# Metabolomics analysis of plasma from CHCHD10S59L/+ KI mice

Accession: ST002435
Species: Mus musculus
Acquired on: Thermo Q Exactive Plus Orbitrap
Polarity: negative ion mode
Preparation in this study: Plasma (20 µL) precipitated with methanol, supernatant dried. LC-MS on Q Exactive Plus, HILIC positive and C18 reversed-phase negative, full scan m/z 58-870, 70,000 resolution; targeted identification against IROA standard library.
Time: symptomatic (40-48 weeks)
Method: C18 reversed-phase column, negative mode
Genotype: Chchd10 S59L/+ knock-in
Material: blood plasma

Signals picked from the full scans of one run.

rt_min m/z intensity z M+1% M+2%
9.38 166.924 1.6e5 1 18 -
9.39 307.078 1.6e5 - - -
9.39 275.114 1.5e5 - - -
9.39 298.130 2.5e5 1 18 -
9.41 171.102 1.7e5 - - -
9.42 118.926 3.4e5 - - -
9.43 305.101 1.5e5 1 30 -
9.43 189.113 3.6e5 1 10 -
9.43 283.119 6.9e5 1 16 4
9.44 259.119 2.4e5 1 17 -
9.45 150.001 2.1e5 - - -
9.46 268.117 2.6e5 1 14 -
9.46 130.065 2.8e5 - - -
9.47 185.081 3.1e5 1 12 -
9.47 329.104 2.0e5 - - -
9.47 246.887 1.5e5 - - -
9.47 218.982 1.7e5 - - -
9.47 311.112 1.6e5 - - -
9.48 231.087 4.8e5 1 12 -
9.48 253.070 1.4e5 - - -
9.50 329.123 3.9e5 1 14 -
9.50 269.013 2.5e5 - - -
9.51 184.915 2.3e5 - - -
9.51 313.130 1.4e5 - - -
9.51 221.082 4.6e5 1 15 -
9.51 137.023 6.0e5 1 11 -
9.51 317.115 1.7e5 - - -
9.52 213.964 7.9e5 1 9 -
9.52 207.043 1.7e5 - - -
9.53 103.919 4.8e5 - - -
9.53 258.171 1.4e5 - - -
9.54 117.918 4.9e5 - - -
9.54 211.097 2.7e5 - - -
9.54 192.928 2.2e5 - - -
9.55 238.072 3.5e5 - - -
9.55 173.926 2.3e5 - - -
9.56 304.915 2.6e5 - - -
9.56 152.034 2.1e5 - - -
9.56 189.113 5.8e5 1 12 -
9.56 164.927 4.6e5 - - -
9.56 446.907 1.4e5 - - -
9.57 257.101 1.6e5 - - -
9.57 311.112 2.3e5 - - -
9.57 225.113 2.3e5 1 17 -
9.57 371.902 1.6e5 - - -
9.57 159.102 1.9e5 - - -
9.59 244.029 3.3e5 - - -
9.59 245.103 1.6e5 - - -
9.59 310.932 5.3e5 - - -
9.61 316.948 4.8e5 - - -
9.62 378.919 3.2e5 - - -
9.62 329.026 1.6e5 - - -
9.62 180.972 6.7e5 - - -
9.62 186.113 6.7e5 1 10 -
9.62 157.011 3.1e5 - - -
9.64 103.919 4.1e5 - - -
9.64 384.936 1.9e5 - - -
9.64 226.966 1.4e5 - - -
9.64 248.961 8.0e5 - - -
9.65 256.156 2.5e5 - - -
9.65 317.115 1.5e5 1 20 -
9.66 311.162 3.3e5 - - -
9.66 203.128 2.1e5 - - -
9.67 239.060 1.4e5 - - -
9.68 253.106 3.5e5 - - -
9.68 153.091 1.6e5 - - -
9.69 213.113 3.7e5 - - -
9.69 304.026 3.0e5 - - -
9.69 496.103 2.8e5 - - -
9.69 100.932 2.4e5 - - -
9.69 436.135 2.2e5 - - -
9.69 451.105 2.0e5 - - -
9.69 197.082 1.4e5 - - -
9.69 75.007 6.6e5 - - -
9.69 287.023 6.2e5 - - -
9.69 169.086 5.8e5 - - -
9.69 197.118 2.6e5 - - -
9.69 293.041 2.6e5 - - -
9.69 270.021 2.2e5 - - -
9.69 328.026 2.2e5 - - -
9.69 258.171 2.0e5 - - -
9.69 301.072 2.0e5 - - -
9.69 215.129 1.9e5 - - -
9.69 126.904 1.8e5 - - -
9.69 357.011 1.7e5 - - -
9.69 660.184 1.6e5 1 65 -
9.70 348.998 4.1e5 - - -
9.70 431.123 2.5e5 - - -
9.70 400.008 2.2e5 - - -
9.70 97.065 2.0e5 - - -
9.70 291.019 1.9e5 - - -
9.70 453.105 1.7e5 - - -
9.70 171.946 1.7e5 - - -
9.70 267.039 5.2e5 - - -
9.70 118.926 4.2e5 - - -
9.70 143.107 4.0e5 - - -
9.70 123.080 2.8e5 - - -
9.70 261.021 2.3e5 - - -
9.70 335.026 1.5e5 - - -
9.70 673.218 1.4e5 - - -
9.70 189.104 4.2e5 - - -
9.70 289.023 4.0e5 - - -
9.70 651.236 2.5e5 - - -
9.70 225.132 2.3e5 - - -
9.70 645.219 2.3e5 - - -
9.70 386.029 1.6e5 - - -
9.70 457.123 1.5e5 - - -
9.70 375.203 1.5e5 - - -
9.70 223.074 1.4e5 - - -
9.70 629.254 1.4e5 - - -
9.70 355.011 1.4e5 - - -
9.71 245.056 3.2e5 - - -
9.71 255.073 3.2e5 - - -
9.71 329.161 2.6e5 - - -
9.71 667.202 1.9e5 - - -
9.71 201.113 1.8e5 - - -
9.71 421.173 1.7e5 - - -
9.71 467.995 1.6e5 - - -
9.71 318.041 7.4e5 1 17 -
9.71 414.153 2.8e5 1 30 -
9.71 638.201 2.0e5 - - -
9.71 269.036 1.9e5 - - -
9.71 340.041 1.9e5 - - -
9.71 612.823 1.5e5 2 55 -
9.72 273.008 4.5e5 - - -
9.72 343.188 2.8e5 - - -
9.72 503.120 2.5e5 - - -
9.72 407.025 3.9e5 - - -
9.72 509.136 2.2e5 - - -
9.72 175.097 2.0e5 - - -
9.72 187.163 2.0e5 - - -
9.73 114.933 6.4e5 - - -
9.73 387.203 2.2e5 - - -
9.73 261.008 2.1e5 - - -
9.73 475.013 1.7e5 - - -
9.73 383.170 1.4e5 - - -
9.73 245.140 3.0e5 - - -
9.73 361.151 2.9e5 - - -
9.74 225.077 1.9e5 - - -
9.74 179.034 8.4e5 1 9 -
9.74 117.918 5.8e5 - - -
9.75 131.034 3.9e5 - - -
9.75 118.926 3.8e5 - - -
9.75 413.042 3.4e5 - - -
9.75 269.140 2.7e5 - - -
9.75 247.023 2.1e5 - - -
9.77 289.166 8.1e5 1 19 -
9.78 311.148 1.5e5 - - -
9.78 186.113 6.3e5 - - -
9.78 118.926 3.3e5 - - -
9.80 165.978 3.0e5 - - -
9.80 167.032 2.9e5 - - -
9.80 240.094 2.5e5 - - -
9.80 189.113 3.9e5 1 16 -
9.80 303.055 2.1e5 - - -
9.80 348.052 2.1e5 - - -
9.80 271.029 2.1e5 - - -
9.80 277.106 2.0e5 - - -
9.80 213.074 1.9e5 - - -
9.80 281.101 1.5e5 - - -
9.81 259.119 7.2e5 1 14 -
9.81 307.078 5.4e5 1 13 -
9.81 162.055 2.5e5 - - -
9.81 257.140 1.6e5 - - -
9.81 336.144 1.5e5 - - -
9.82 301.061 3.8e5 1 15 -
9.82 369.049 2.3e5 - - -
9.82 339.104 3.3e5 - - -
9.82 285.146 1.4e5 - - -
9.84 154.022 2.2e5 - - -
9.84 152.034 3.6e5 - - -
9.84 109.028 1.8e5 - - -
9.84 461.168 1.4e5 - - -
9.85 333.094 1.7e5 - - -
9.86 167.107 1.7e5 - - -
9.86 279.085 1.6e5 - - -
9.86 211.097 8.3e5 - - -
9.86 265.106 7.6e5 1 15 -
9.86 194.045 2.0e5 - - -
9.86 409.224 1.4e5 - - -
9.87 381.107 2.8e5 1 19 -
9.87 177.055 1.6e5 - - -
9.88 173.118 7.1e5 1 10 -
9.88 198.113 2.2e5 - - -
9.88 118.926 3.7e5 - - -
9.89 103.919 4.0e5 - - -
9.89 253.051 1.4e5 - - -
9.89 193.951 1.4e5 - - -
9.90 245.140 1.6e5 - - -
9.91 227.129 3.4e5 - - -
9.91 178.050 3.4e5 - - -
9.91 134.060 4.9e5 1 9 -
9.91 240.124 7.7e5 1 14 -
9.92 200.129 1.6e5 - - -
9.93 297.135 4.0e5 - - -
9.94 296.148 2.2e5 - - -
9.95 199.097 7.0e5 - - -
9.95 371.902 1.6e5 - - -
9.96 377.198 6.4e5 1 21 -
9.96 331.131 5.0e5 1 19 -
